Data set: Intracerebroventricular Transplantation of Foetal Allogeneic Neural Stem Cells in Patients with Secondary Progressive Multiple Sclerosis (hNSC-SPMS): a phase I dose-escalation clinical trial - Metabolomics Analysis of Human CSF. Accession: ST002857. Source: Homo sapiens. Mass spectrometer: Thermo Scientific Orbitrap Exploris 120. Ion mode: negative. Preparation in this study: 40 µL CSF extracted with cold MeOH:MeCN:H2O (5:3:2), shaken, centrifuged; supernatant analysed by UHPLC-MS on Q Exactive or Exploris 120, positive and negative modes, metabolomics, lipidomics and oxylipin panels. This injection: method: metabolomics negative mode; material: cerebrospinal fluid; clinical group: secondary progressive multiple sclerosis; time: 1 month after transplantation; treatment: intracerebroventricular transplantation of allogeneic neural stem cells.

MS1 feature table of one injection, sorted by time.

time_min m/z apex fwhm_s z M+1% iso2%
3.64 160.8679 1.9e5 10 - - -
3.64 212.8347 1.2e5 4 - - -
3.64 114.9362 7.9e5 12 - - -
3.64 443.2421 4.0e5 18 - - -
3.64 158.8709 3.5e5 9 - - -
3.64 221.8004 1.6e5 5 - - -
3.64 71.0139 9.8e4 1 - - -
3.64 679.5471 9.0e4 4 - - -
3.65 672.1185 4.5e5 2 - - -
3.65 374.0446 1.9e5 4 - - -
3.65 861.0893 1.8e5 2 - - -
3.65 445.2393 1.6e5 4 - - -
3.65 137.8919 1.3e5 4 - - -
3.65 214.8327 1.1e5 3 - - -
3.65 824.1455 9.2e5 2 1 61 55
3.65 747.1357 5.6e5 5 1 40 -
3.65 879.0852 4.9e5 2 1 62 -
3.65 821.1164 4.5e5 2 - - -
3.65 857.0925 4.3e5 2 1 63 85
3.65 822.1175 3.9e5 2 1 51 -
3.65 753.1030 2.9e5 1 - - -
3.65 732.1179 2.6e5 2 - - -
3.65 733.1175 2.5e5 2 - - -
3.66 316.0742 7.0e5 4 - - -
3.66 599.0602 2.7e5 2 - - -
3.66 731.0662 1.5e5 2 - - -
3.66 733.0643 1.1e5 1 - - -
3.66 256.2364 9.9e4 2 - - -
3.66 761.1494 4.2e5 2 1 51 52
3.66 731.1213 2.3e5 2 - - -
3.66 147.9588 2.3e5 5 - - -
3.66 206.9952 1.4e5 2 - - -
3.67 299.0988 9.8e5 8 - - -
3.67 173.0251 3.4e5 4 - - -
3.67 522.0836 2.8e5 2 - - -
3.67 93.0013 2.4e5 4 - - -
3.67 581.0499 2.2e5 2 - - -
3.67 150.0092 1.4e6 3 - - -
3.67 298.0464 1.0e6 5 - - -
3.67 241.0391 6.3e5 3 - - -
3.67 74.9908 6.1e5 3 - - -
3.67 321.0627 6.1e5 3 - - -
3.67 447.0642 5.0e5 4 - - -
3.67 92.0216 4.6e5 4 - - -
3.67 521.0829 3.5e5 5 - - -
3.67 227.0219 2.8e5 4 - - -
3.67 581.1040 2.0e5 2 - - -
3.67 835.1322 1.7e5 4 - - -
3.67 337.2361 1.5e5 2 - - -
3.67 261.9846 1.2e5 4 - - -
3.68 817.2125 1.4e6 3 1 80 49
3.68 579.1611 8.1e5 3 1 54 27
3.68 800.1963 7.9e5 2 1 52 40
3.68 243.0533 7.7e5 3 - - -
3.68 159.9393 5.5e5 11 - - -
3.68 365.1640 5.3e5 4 - - -
3.68 74.9900 2.5e5 3 - - -
3.68 169.0345 2.4e5 2 - - -
3.68 468.2894 2.3e5 8 - - -
3.68 211.0464 2.2e5 3 - - -
3.68 421.1482 2.2e5 6 - - -
3.68 276.0538 1.8e5 5 - - -
3.68 115.0037 4.2e5 5 - - -
3.68 118.9328 4.1e5 6 - - -
3.68 136.8631 3.3e5 2 - - -
3.68 135.8948 3.1e5 14 - - -
3.68 99.9257 2.5e5 9 - - -
3.68 465.1100 2.0e5 4 - - -
3.68 375.0423 1.9e5 4 - - -
3.68 112.9550 1.6e5 6 - - -
3.68 465.3072 1.5e5 1 - - -
3.68 300.0257 1.0e5 2 - - -
3.68 136.8917 7.4e5 15 - - -
3.68 299.0264 5.4e5 5 - - -
3.68 226.0616 4.4e5 4 - - -
3.68 419.1515 4.4e5 5 - - -
3.68 247.0438 3.3e5 3 - - -
3.68 824.1842 2.7e5 4 - - -
3.68 594.3757 2.6e5 3 - - -
3.68 573.1271 2.4e5 4 1 50 -
3.69 373.0452 7.8e5 3 - - -
3.69 510.3650 6.2e5 5 - - -
3.69 277.0514 6.0e5 5 - - -
3.69 65.0145 5.0e5 2 - - -
3.69 929.1327 2.6e5 4 - - -
3.69 846.2031 2.6e5 4 - - -
3.69 931.1315 2.3e5 6 - - -
3.69 162.8662 1.9e5 1 - - -
3.69 169.8337 1.8e5 1 - - -
3.69 534.3541 1.8e5 6 - - -
3.69 501.0867 1.0e5 5 - - -
3.69 893.1559 6.3e5 7 - - -
3.69 894.1565 6.3e5 7 1 59 41
3.69 156.9446 2.5e5 5 - - -
3.69 132.9002 1.2e5 2 - - -
3.70 166.9937 2.7e5 8 - - -
3.70 500.0902 1.5e5 5 - - -
3.70 300.0436 1.1e5 6 - - -
3.70 78.9189 5.6e5 11 - - -
3.70 507.0484 3.7e5 2 - - -
3.70 523.0619 3.6e5 2 1 31 -
3.70 930.1332 2.7e5 4 - - -
3.70 136.8631 2.3e5 2 - - -
3.70 747.1156 1.9e5 4 - - -
3.70 82.9541 1.9e5 5 - - -
3.70 655.0688 1.6e5 4 - - -
3.70 448.0638 1.4e5 5 - - -
3.70 253.0753 1.2e5 2 - - -
3.71 667.1413 1.3e6 2 1 53 38
3.71 748.1479 1.2e6 2 1 71 36
3.71 803.0868 8.5e5 2 - - -
3.71 804.0870 7.3e5 2 1 79 41
3.71 655.1229 3.9e5 2 1 59 -
3.71 256.8464 2.5e5 5 - - -
3.71 745.1177 2.0e5 3 - - -
3.71 677.1047 1.8e5 2 1 57 -
3.71 93.0207 1.7e5 35 - - -
3.71 236.0964 1.3e5 5 - - -
3.71 641.1072 1.3e5 2 - - -
3.71 461.3489 8.8e4 5 - - -
3.71 883.0827 8.1e4 1 - - -
3.72 505.0512 1.2e6 2 1 37 -
3.72 824.1453 5.6e5 2 1 54 46
3.72 731.1210 1.5e5 2 1 51 -
3.72 656.0685 1.2e5 2 - - -
3.72 753.1027 1.1e5 3 - - -
3.72 449.0435 1.1e5 4 - - -
3.72 581.0496 1.1e5 3 - - -
3.72 214.8593 7.6e4 4 - - -
3.72 525.0590 6.7e4 2 - - -
3.72 118.9328 5.4e5 5 - - -
3.72 879.0852 5.2e5 2 1 72 81
3.72 761.1494 3.9e5 2 1 51 42
3.72 509.0645 1.3e5 2 - - -
3.72 227.0150 1.0e5 1 - - -
3.72 176.8842 9.4e4 4 - - -
3.73 860.0909 2.2e5 2 1 59 38
3.73 819.1369 1.2e5 3 - - -
3.73 835.1324 7.9e4 3 - - -
3.73 821.1163 6.4e5 2 1 75 59
3.73 857.0924 3.6e5 2 1 66 -
3.73 594.1227 2.8e5 9 - - -
3.73 299.0809 2.4e5 30 - - -
3.73 731.0666 1.5e5 2 - - -
3.73 160.9375 1.3e5 3 - - -
3.73 955.1209 9.9e4 3 - - -
3.73 733.0642 8.8e4 2 - - -
3.73 311.1173 6.9e4 2 - - -
3.73 511.3585 7.1e5 4 1 32 -
3.73 803.1063 5.6e5 2 1 68 46
3.73 253.2173 3.4e5 4 1 23 -
3.73 366.2216 2.6e5 3 - - -
3.73 367.2154 1.8e5 5 - - -
3.73 803.1601 1.8e5 3 1 42 39
3.73 611.3837 1.7e5 8 - - -
3.73 241.0743 1.6e5 2 - - -
3.73 311.0992 1.2e5 6 - - -
3.73 819.1579 1.1e5 3 - - -
3.73 780.1161 1.1e5 2 1 62 -
3.73 595.1747 1.0e5 1 - - -
3.73 300.0259 9.2e4 2 - - -
3.73 425.0712 8.3e4 2 - - -
3.73 945.1833 6.6e4 2 - - -
3.74 391.3059 1.3e6 4 1 28 -
3.74 467.2866 6.6e5 8 - - -
3.74 341.1740 6.6e5 3 1 17 41
3.74 216.8538 6.1e5 5 - - -
3.74 535.0983 3.0e5 2 1 45 -
3.74 393.2776 2.9e5 5 - - -
3.74 618.4849 1.5e5 4 - - -
3.74 217.8540 1.5e5 5 - - -
3.74 649.1257 1.2e5 5 - - -
3.74 465.3074 1.1e5 3 - - -
3.74 677.4488 1.0e5 2 - - -
3.74 207.1058 1.0e5 3 - - -
3.74 222.1211 9.9e4 4 - - -
3.74 361.2595 9.0e4 14 - - -
3.74 393.2962 8.3e4 3 - - -
3.74 276.0537 8.1e4 3 - - -
3.74 100.9335 7.3e4 2 - - -
3.74 149.0096 1.3e6 2 - - -
3.74 645.1304 7.4e5 4 - - -
3.74 571.1119 5.0e5 6 - - -
3.74 702.5970 3.1e5 4 1 30 -
3.74 418.3443 1.7e5 3 - - -
3.74 536.4060 1.3e5 4 - - -
3.74 509.1179 1.2e5 5 - - -
3.74 395.2746 8.2e4 4 - - -
3.74 187.0724 8.0e4 3 - - -
3.74 485.2712 7.9e4 2 - - -
3.75 248.0799 3.6e5 7 - - -
3.75 607.2027 2.4e5 2 1 43 54
3.75 721.0929 2.3e5 2 1 57 74
3.75 449.2945 2.3e5 5 - - -
3.75 285.0831 2.1e5 4 - - -
3.75 407.2656 2.0e5 3 - - -
3.75 817.1577 2.0e5 4 1 58 -
3.75 225.0076 1.9e5 4 - - -
3.75 163.0401 1.7e5 4 - - -
3.75 241.0746 1.4e5 2 - - -
3.75 581.1405 1.2e5 5 - - -
3.75 117.0557 1.2e5 5 - - -
3.75 953.1218 1.2e5 3 1 68 -
3.75 443.1413 1.2e5 3 - - -
3.75 580.1619 1.0e5 2 - - -
3.75 687.5784 9.7e4 3 - - -
3.75 165.0557 9.5e4 2 - - -
3.75 112.9993 7.8e4 3 - - -
3.75 701.5401 7.7e4 2 - - -
3.75 187.0612 7.4e4 3 - - -
3.75 279.2329 7.4e4 2 - - -
3.75 161.1004 6.7e4 2 - - -
3.75 685.1154 5.0e5 2 1 51 43
3.75 87.0088 4.6e5 5 - - -
3.75 329.2883 4.1e5 2 - - -
3.75 403.3064 2.8e5 4 1 26 -
3.75 241.2173 2.3e5 4 - - -
3.75 174.8871 2.3e5 24 - - -
3.75 508.1216 1.8e5 7 - - -
3.75 237.0984 1.6e5 3 - - -
3.75 678.5524 1.5e5 3 - - -
3.75 720.1499 1.1e5 4 - - -
3.75 617.2309 1.1e5 1 - - -
3.75 337.2363 1.0e5 3 - - -
3.75 357.0138 1.0e5 3 - - -
3.75 743.1937 9.4e4 5 - - -
3.75 611.3293 9.2e4 4 - - -
3.75 727.1071 8.7e4 3 - - -
3.75 267.2330 8.4e4 3 - - -
3.75 653.4592 7.9e4 3 - - -
3.75 418.2994 7.7e4 1 - - -
3.75 185.0819 7.2e4 4 - - -
3.75 561.4376 6.7e4 2 - - -
3.76 128.0353 1.1e6 1 - - -
3.76 417.3405 6.6e5 4 - - -
3.76 473.3851 6.1e5 4 1 33 -
3.76 445.0847 5.9e5 8 1 33 -
3.76 701.5941 5.8e5 7 - - -
3.76 593.1224 5.3e5 10 - - -
3.76 647.1274 5.3e5 4 1 51 -
3.76 593.3732 4.8e5 8 - - -
3.76 425.1854 4.0e5 4 1 18 -
3.76 646.1308 3.9e5 4 - - -
3.76 170.0071 2.9e5 2 - - -
3.76 149.0608 2.8e5 2 - - -
3.76 617.4823 2.7e5 3 - - -
3.76 281.2486 2.4e5 5 - - -
3.76 94.9251 2.1e5 3 - - -
3.76 371.0659 1.9e5 4 - - -
3.76 159.0663 1.6e5 4 - - -
3.76 306.1967 1.5e5 4 - - -
3.76 585.5285 1.5e5 2 - - -
3.76 516.3912 1.3e5 2 - - -
3.76 269.2487 1.3e5 5 - - -
3.76 372.2939 1.2e5 4 - - -
3.76 403.2886 1.1e5 3 - - -
3.76 313.1146 1.1e5 3 - - -
3.76 539.3262 1.0e5 3 - - -
3.76 467.2322 9.7e4 2 - - -
3.76 159.0412 9.5e4 2 - - -
3.76 231.0874 9.4e4 2 - - -
3.76 589.3365 8.9e4 4 - - -
3.76 683.1724 8.7e4 6 1 64 -
3.76 299.0503 8.4e4 4 - - -
3.76 779.5710 8.1e4 3 - - -
3.76 444.2449 7.6e4 3 - - -
3.76 201.1132 6.8e4 4 - - -
3.76 103.0401 1.2e6 2 - - -
3.76 669.1749 7.8e5 2 1 44 31
3.76 232.9246 3.3e5 2 - - -
3.76 103.0037 3.1e5 3 - - -
3.76 216.0626 3.1e5 2 - - -
3.76 94.9806 3.0e5 2 - - -
3.76 117.0193 2.3e5 2 - - -
3.76 121.0295 2.2e5 5 - - -
3.76 115.0401 2.1e5 4 - - -
3.76 136.8632 2.1e5 2 - - -
3.76 116.0353 1.7e5 2 - - -
3.76 519.1036 1.7e5 3 - - -
3.76 185.0432 1.6e5 2 - - -
3.76 131.0350 1.4e5 3 - - -
3.76 75.0088 1.4e5 4 - - -
3.76 202.0469 1.3e5 1 - - -
3.76 210.0384 1.3e5 1 - - -
3.76 215.0924 1.2e5 2 - - -
3.76 351.2210 1.2e5 2 - - -
3.76 102.0197 1.2e5 2 - - -
3.76 223.1183 1.1e5 3 - - -
3.76 201.9574 1.1e5 4 - - -
3.76 433.3355 1.0e5 1 - - -
3.76 403.3248 8.9e4 3 - - -
3.76 173.0456 8.5e4 4 - - -
3.76 156.0013 7.4e4 2 - - -
3.77 116.9724 3.1e5 4 - - -
3.77 147.9465 2.9e5 9 - - -
3.77 129.0557 2.9e5 6 - - -
3.77 179.0350 2.6e5 2 - - -
3.77 705.0972 2.1e5 2 1 51 60
3.77 846.6232 1.8e5 2 1 47 -
3.77 198.9316 1.5e5 3 - - -
3.77 341.1090 1.3e5 1 - - -
3.77 897.1530 1.3e5 4 - - -
3.77 149.9447 1.2e5 11 - - -
3.77 140.9861 1.1e5 2 - - -
3.77 314.9279 9.9e4 1 - - -
3.77 203.0561 9.0e4 2 - - -
3.77 72.9931 8.7e4 4 - - -
3.77 579.0707 8.1e4 2 - - -
3.77 130.9573 7.4e4 1 - - -
3.77 521.1373 1.3e6 24 - - -
3.77 136.8917 6.9e5 3 - - -
3.77 519.3908 6.8e5 3 1 37 -
3.77 669.1208 4.5e5 3 1 52 35
3.77 655.1593 3.5e5 2 1 50 32
3.77 351.2028 3.4e5 4 - - -
3.77 92.9280 3.3e5 4 - - -
3.77 160.9355 3.3e5 2 - - -
3.77 135.8948 2.8e5 1 - - -
3.77 729.1418 2.6e5 2 1 58 39
3.77 871.6908 2.0e5 2 1 43 -
3.77 201.9062 1.8e5 2 - - -
3.77 536.3810 1.6e5 3 - - -
3.77 595.1198 1.5e5 6 - - -
3.77 447.0815 1.3e5 7 - - -
3.77 818.5920 1.2e5 2 1 44 -
3.77 715.1259 1.1e5 2 - - -
3.77 132.9002 1.0e5 2 - - -
3.77 820.6071 1.0e5 3 - - -
3.77 161.9136 9.2e4 2 - - -
3.77 137.8919 9.1e4 1 - - -
3.77 761.5814 6.5e4 2 - - -
3.77 221.8005 3.9e5 2 - - -
3.77 223.7984 3.8e5 2 1 16 58
3.77 212.8347 3.4e5 2 - - -
3.77 214.8329 2.7e5 2 - - -
3.77 167.8367 2.5e5 1 - - -
3.77 169.8336 2.5e5 1 - - -
3.77 145.0506 1.2e5 3 - - -
3.77 103.9567 9.4e4 9 - - -
3.78 523.1333 2.4e5 16 1 29 -
3.78 146.9659 1.9e5 1 - - -
3.78 170.8332 1.8e5 1 - - -
3.78 168.8363 1.2e5 1 - - -
3.78 653.1439 8.8e4 3 1 42 -
3.78 172.8301 8.8e4 2 - - -
3.78 286.9120 6.7e4 2 - - -
3.78 187.0976 2.3e5 3 - - -
3.78 173.0820 2.2e5 3 - - -
3.78 208.9346 1.9e5 2 - - -
3.78 272.8833 1.7e5 1 - - -
3.78 247.8430 1.2e5 2 - - -
3.78 210.9315 8.5e4 3 - - -
3.78 596.1201 7.5e4 4 - - -
3.78 227.7934 6.9e4 2 - - -
3.79 403.2703 8.5e4 8 - - -
3.79 124.0016 8.1e4 3 - - -
3.79 504.1219 8.1e4 3 - - -
3.79 146.9831 6.8e4 2 - - -
3.79 201.0255 1.1e6 2 1 8 13
3.79 217.0030 7.0e5 1 - - -
3.79 234.9758 6.0e5 2 1 7 41
3.79 146.9660 4.3e5 1 - - -
3.79 235.9737 3.5e5 2 - - -
3.79 223.0205 3.2e5 1 - - -
3.79 119.9470 1.9e5 3 - - -
3.79 136.8633 1.9e5 2 - - -
3.79 305.0231 1.8e5 1 - - -
3.79 187.0099 1.8e5 1 - - -
3.79 174.0020 1.7e5 1 - - -
3.79 202.9874 1.4e5 2 - - -
3.79 202.0263 1.2e5 1 - - -
3.79 171.0275 9.6e4 3 - - -
3.79 373.0105 7.4e4 1 - - -
3.79 209.0043 7.4e4 2 - - -
3.79 121.9441 6.7e4 2 - - -
3.80 507.1216 4.4e5 7 - - -
3.80 522.1374 4.4e5 24 - - -
3.80 156.9909 3.6e5 2 - - -
3.80 269.2122 2.3e5 5 1 19 -
3.80 112.9880 1.8e5 2 - - -
3.80 143.0714 1.6e5 6 - - -
3.80 297.2436 1.4e5 3 1 21 -
3.80 291.0074 1.1e5 2 - - -
3.80 100.9336 8.7e4 2 - - -
3.80 171.1027 3.4e5 3 1 9 -
3.80 157.0870 2.4e5 5 - - -
3.80 185.1183 1.6e5 3 - - -
3.80 343.2125 9.8e4 1 - - -
3.80 243.1602 6.5e4 1 - - -
3.81 277.8744 5.8e5 1 - - -
3.81 118.9244 4.2e5 1 - - -
3.81 242.1761 1.6e5 1 - - -
3.81 122.0724 1.5e5 3 - - -
3.81 174.9536 9.9e4 2 - - -
3.81 199.1340 8.1e4 3 - - -
3.81 98.9720 9.7e5 2 - - -
3.81 135.8948 3.8e5 3 - - -
3.81 278.8705 3.5e5 1 1 18 -
3.81 180.9405 3.2e5 1 - - -
3.81 176.9493 2.8e5 2 - - -
